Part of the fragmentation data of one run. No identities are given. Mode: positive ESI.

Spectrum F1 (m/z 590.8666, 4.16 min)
102.067 (15) 124.082 (12) 131.070 (9) 133.086 (100) 133.109 (8) 134.087 (9) 135.093 (6) 144.077 (7) 146.093 (10) 155.100 (7) 166.089 (5) 177.112 (72) 178.115 (12) 188.103 (12) 199.125 (11) 208.142 (8) 210.115 (9) 221.137 (36) 230.150 (8) 232.127 (7) 243.150 (11) 254.142 (6) 265.164 (10) 276.154 (16) 283.174 (7) 295.688 (8) 318.212 (6) 339.719 (8) 353.216 (9) 371.229 (7) 397.238 (7) 547.339 (6) 568.839 (6) 582.348 (7) 583.357 (11) 590.862 (34)

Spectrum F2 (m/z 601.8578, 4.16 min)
102.069 (9) 124.081 (13) 133.086 (100) 134.088 (10) 142.092 (9) 144.075 (15) 166.090 (18) 175.094 (8) 177.111 (60) 178.117 (17) 210.116 (12) 221.137 (30) 222.145 (10) 232.130 (8) 243.147 (9) 254.144 (23) 265.167 (16) 276.154 (12) 283.174 (8) 317.701 (13) 375.196 (9) 439.260 (8) 518.282 (9) 524.279 (9) 590.867 (50) 591.368 (35) 591.867 (19) 592.369 (11) 593.345 (44) 593.845 (50) 594.352 (12) 594.846 (10) 599.378 (73) 599.881 (53) 601.856 (93)

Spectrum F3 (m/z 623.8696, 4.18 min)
102.066 (12) 133.085 (40) 134.094 (5) 144.076 (10) 155.096 (5) 166.092 (13) 168.109 (6) 169.133 (9) 177.112 (24) 178.112 (5) 188.103 (5) 197.128 (5) 221.138 (11) 229.152 (9) 243.152 (6) 265.164 (6) 276.151 (6) 283.171 (5) 295.693 (5) 397.238 (6) 523.262 (5) 540.007 (9) 569.336 (5) 612.877 (25) 613.381 (15) 613.879 (5) 615.355 (23) 615.432 (5) 615.855 (17) 616.356 (5) 621.395 (42) 621.892 (35) 622.028 (100) 622.267 (8) 623.867 (60)

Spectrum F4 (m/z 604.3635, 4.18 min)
102.067 (16) 124.082 (11) 133.085 (100) 133.116 (7) 144.076 (17) 146.098 (8) 155.097 (34) 166.088 (11) 177.112 (54) 178.115 (14) 179.123 (6) 188.109 (8) 199.124 (29) 217.133 (7) 219.120 (11) 221.138 (43) 222.140 (7) 229.154 (8) 230.112 (10) 239.144 (6) 243.151 (28) 265.165 (34) 283.172 (9) 287.179 (9) 309.191 (13) 327.208 (8) 343.192 (7) 353.222 (6) 377.142 (6) 378.147 (7) 397.246 (6) 398.251 (6) 601.336 (6) 601.855 (25) 602.353 (20) 602.855 (7)

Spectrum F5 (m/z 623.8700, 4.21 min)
102.068 (10) 124.079 (11) 133.086 (19) 146.093 (8) 155.096 (6) 166.088 (5) 169.132 (10) 175.099 (4) 177.113 (17) 197.129 (7) 199.124 (11) 221.137 (16) 229.153 (11) 243.152 (10) 265.166 (8) 287.176 (7) 309.192 (8) 371.226 (11) 377.138 (6) 477.994 (7) 540.002 (10) 612.878 (4) 613.363 (6) 615.862 (5) 621.895 (10) 622.030 (100) 623.872 (10)

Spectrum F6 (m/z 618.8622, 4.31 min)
133.083 (50) 145.049 (100) 169.132 (43) 177.109 (78) 197.130 (36) 245.114 (90) 253.130 (56) 279.138 (34) 295.690 (44) 296.198 (36) 396.271 (33) 540.007 (79) 547.350 (40) 558.006 (49) 612.339 (33)

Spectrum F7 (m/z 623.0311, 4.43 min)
102.068 (45) 125.990 (49) 138.096 (24) 156.107 (30) 177.116 (33) 204.976 (57) 221.140 (25) 229.155 (39) 267.941 (38) 268.984 (33) 291.937 (37) 299.139 (48) 301.153 (32) 303.163 (38) 311.944 (24) 329.978 (33) 330.021 (30) 332.939 (33) 351.962 (42) 380.213 (26) 391.968 (55) 393.974 (46) 413.978 (34) 415.974 (47) 444.145 (45) 455.991 (46) 475.990 (31) 477.988 (76) 478.984 (25) 505.358 (41) 540.010 (99) 557.315 (41) 623.029 (100)

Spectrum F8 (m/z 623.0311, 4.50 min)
121.104 (7) 125.990 (10) 180.103 (11) 191.960 (12) 245.938 (9) 254.924 (12) 269.935 (30) 287.181 (7) 287.949 (8) 289.943 (21) 290.925 (10) 309.954 (9) 311.981 (7) 330.999 (11) 331.954 (26) 333.946 (16) 349.959 (11) 351.962 (15) 353.958 (9) 373.963 (14) 391.972 (13) 392.040 (8) 393.971 (29) 395.961 (13) 396.952 (9) 413.974 (24) 415.974 (22) 455.983 (14) 475.997 (23) 477.989 (25) 520.013 (10) 540.004 (74) 541.006 (12) 558.010 (24) 559.024 (12) 623.028 (100)

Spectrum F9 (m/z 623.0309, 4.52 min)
125.991 (16) 162.111 (13) 180.098 (13) 182.970 (14) 227.986 (13) 257.194 (14) 265.945 (18) 269.934 (18) 270.977 (13) 288.927 (13) 289.941 (39) 290.924 (21) 291.942 (20) 309.958 (13) 329.956 (26) 331.951 (49) 333.950 (22) 349.965 (15) 353.960 (12) 373.962 (17) 393.970 (67) 395.962 (16) 413.977 (29) 415.973 (19) 416.985 (23) 455.988 (21) 457.981 (18) 475.991 (45) 476.999 (12) 477.991 (38) 506.340 (12) 540.006 (100) 541.014 (17) 558.014 (55) 621.353 (13) 623.033 (87)

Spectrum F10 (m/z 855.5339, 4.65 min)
120.083 (9) 127.085 (11) 155.080 (24) 183.149 (46) 184.152 (6) 211.144 (76) 212.148 (11) 213.158 (15) 217.133 (13) 223.145 (10) 245.128 (11) 268.166 (6) 274.159 (7) 284.140 (17) 285.138 (7) 296.230 (10) 302.148 (20) 310.215 (6) 324.227 (45) 325.231 (11) 370.217 (6) 371.208 (16) 372.210 (6) 395.298 (8) 399.200 (23) 400.203 (6) 447.274 (6) 448.273 (5) 449.205 (9) 465.278 (6) 484.292 (11) 512.285 (14) 554.397 (9) 597.377 (8) 625.366 (6) 855.534 (100)

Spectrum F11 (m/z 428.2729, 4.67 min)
121.098 (5) 145.099 (7) 161.131 (5) 173.132 (5) 181.120 (5) 199.146 (7) 207.135 (5) 213.162 (16) 245.153 (4) 302.139 (5) 337.253 (8) 355.263 (100) 356.266 (34) 357.270 (7) 373.273 (44) 374.276 (22) 391.284 (11) 392.288 (6) 426.323 (5)

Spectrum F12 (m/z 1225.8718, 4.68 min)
355.265 (98) 356.267 (28) 373.276 (100) 374.278 (30) 375.280 (4) 391.284 (18) 799.570 (4) 817.585 (72) 818.587 (51) 819.587 (11)

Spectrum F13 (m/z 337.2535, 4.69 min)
144.103 (14) 149.132 (21) 183.115 (15) 279.160 (100) 280.168 (37) 335.253 (27)

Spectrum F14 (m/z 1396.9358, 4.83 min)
412.284 (33) 413.287 (9) 430.296 (63) 431.298 (14) 448.306 (44) 449.309 (11) 466.317 (100) 467.320 (28) 931.628 (60) 932.630 (37) 933.633 (10)

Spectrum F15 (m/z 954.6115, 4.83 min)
412.285 (7) 413.287 (7) 430.297 (4) 431.298 (4) 488.299 (100) 489.302 (27) 490.304 (5) 954.611 (10)

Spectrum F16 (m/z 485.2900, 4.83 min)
135.120 (5) 145.102 (4) 158.080 (18) 159.115 (6) 161.132 (4) 199.147 (11) 209.132 (19) 211.147 (7) 213.162 (16) 215.177 (5) 225.164 (4) 227.143 (14) 227.180 (6) 229.158 (6) 241.157 (8) 241.194 (7) 295.244 (5) 309.255 (5) 318.207 (4) 319.241 (22) 320.245 (8) 337.253 (39) 338.254 (14) 355.264 (5) 412.285 (100) 413.287 (35) 430.296 (85) 431.298 (19) 432.301 (4) 448.305 (43) 449.308 (17) 466.316 (96) 467.319 (24) 468.329 (7) 470.286 (9) 485.291 (9)

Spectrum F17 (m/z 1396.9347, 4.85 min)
337.252 (10) 338.252 (4) 412.285 (51) 413.285 (23) 430.294 (83) 431.298 (24) 432.297 (8) 448.304 (78) 449.310 (17) 450.304 (6) 466.260 (6) 466.315 (100) 467.320 (34) 468.313 (9) 488.289 (5) 931.628 (63) 932.538 (4) 932.627 (41) 933.626 (13) 934.625 (4) 953.610 (5)

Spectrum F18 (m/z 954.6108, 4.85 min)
412.284 (11) 413.287 (10) 430.296 (4) 431.299 (6) 466.315 (6) 467.321 (5) 488.298 (100) 489.301 (26) 490.305 (4) 933.630 (5) 954.608 (7)

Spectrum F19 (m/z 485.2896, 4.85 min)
145.100 (15) 147.116 (9) 158.078 (16) 159.115 (8) 189.162 (9) 199.147 (15) 201.164 (10) 209.132 (15) 211.147 (9) 213.163 (19) 225.162 (10) 227.142 (22) 227.179 (9) 229.158 (10) 239.176 (7) 241.191 (18) 295.203 (7) 319.242 (23) 337.252 (46) 338.256 (18) 412.285 (78) 413.285 (34) 414.286 (8) 415.315 (7) 429.312 (7) 430.296 (88) 431.296 (23) 448.306 (65) 449.312 (20) 464.281 (15) 465.283 (8) 466.315 (100) 467.319 (34) 468.317 (6) 483.349 (9) 485.289 (8)

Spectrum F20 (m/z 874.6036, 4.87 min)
158.081 (4) 319.242 (8) 337.251 (27) 338.255 (8) 373.277 (4) 412.285 (69) 413.287 (20) 414.295 (5) 430.295 (23) 431.300 (7) 448.305 (12) 466.250 (13) 466.316 (100) 467.319 (34) 468.322 (6)

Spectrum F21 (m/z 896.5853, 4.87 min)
337.251 (7) 338.256 (5) 339.261 (7) 355.258 (8) 412.280 (14) 413.288 (8) 414.299 (24) 431.286 (5) 432.307 (7) 447.266 (8) 448.270 (4) 450.315 (11) 466.315 (10) 467.321 (10) 483.343 (5) 484.346 (6) 488.298 (100) 489.303 (31) 490.298 (7) 491.329 (11)

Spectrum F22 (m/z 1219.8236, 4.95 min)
271.167 (5) 335.237 (12) 336.238 (4) 353.247 (79) 354.251 (19) 371.258 (42) 372.261 (11) 389.270 (100) 390.272 (25) 391.275 (6) 407.279 (61) 408.281 (14) 813.552 (85) 814.554 (43) 815.557 (16)

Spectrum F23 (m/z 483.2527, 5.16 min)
162.112 (100) 163.115 (12) 322.141 (5) 424.177 (10) 425.181 (5) 431.315 (4) 483.252 (35)

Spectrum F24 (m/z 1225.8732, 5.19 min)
337.253 (9) 355.267 (90) 355.882 (5) 356.268 (74) 357.269 (10) 373.277 (93) 373.910 (8) 374.280 (83) 375.280 (17) 391.285 (26) 392.288 (8) 781.562 (4) 799.572 (11) 800.575 (6) 817.585 (100) 818.589 (90) 819.591 (60) 820.591 (8)

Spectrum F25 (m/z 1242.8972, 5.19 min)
355.263 (39) 356.266 (11) 373.275 (100) 374.278 (20) 391.285 (11) 426.322 (59) 427.325 (16) 431.276 (11) 817.582 (20) 818.586 (11) 834.610 (62) 835.613 (31) 836.614 (10) 839.562 (6)

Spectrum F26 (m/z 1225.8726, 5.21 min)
337.252 (8) 355.266 (93) 355.881 (4) 356.267 (68) 357.269 (8) 373.277 (98) 373.909 (6) 374.279 (86) 375.279 (12) 391.284 (20) 392.288 (6) 799.570 (8) 800.573 (5) 817.585 (100) 818.589 (89) 819.590 (52) 820.591 (7)

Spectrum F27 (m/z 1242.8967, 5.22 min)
355.264 (44) 356.266 (10) 373.275 (100) 374.278 (31) 391.284 (16) 426.322 (83) 427.325 (19) 431.276 (13) 817.582 (19) 818.586 (10) 834.611 (53) 835.613 (29) 836.614 (6) 839.565 (5)

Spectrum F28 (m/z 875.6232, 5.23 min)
159.115 (4) 213.161 (6) 227.184 (4) 355.264 (58) 356.266 (14) 373.272 (32) 374.277 (10) 381.317 (9) 395.294 (6) 399.326 (10) 413.305 (100) 414.307 (34) 415.308 (5) 417.338 (13) 431.314 (68) 432.319 (22) 449.326 (11) 450.324 (5) 467.330 (9) 470.380 (14) 857.609 (7) 858.616 (6) 861.645 (6) 875.624 (28)

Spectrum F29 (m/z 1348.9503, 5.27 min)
414.301 (100) 415.303 (21) 432.312 (90) 433.314 (22) 450.321 (26) 451.325 (7) 899.637 (61) 900.640 (30) 901.641 (9)

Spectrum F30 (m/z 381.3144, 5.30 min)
121.100 (11) 131.084 (10) 145.098 (12) 163.142 (8) 199.152 (13) 325.250 (10) 348.325 (17) 365.308 (11) 365.350 (100) 366.261 (8) 366.353 (23) 381.317 (25)

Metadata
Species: Homo sapiens
Mass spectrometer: maXis
Study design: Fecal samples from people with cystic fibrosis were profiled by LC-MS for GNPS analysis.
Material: feces
Clinical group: cystic fibrosis
Project: CF Fecal study
Accession: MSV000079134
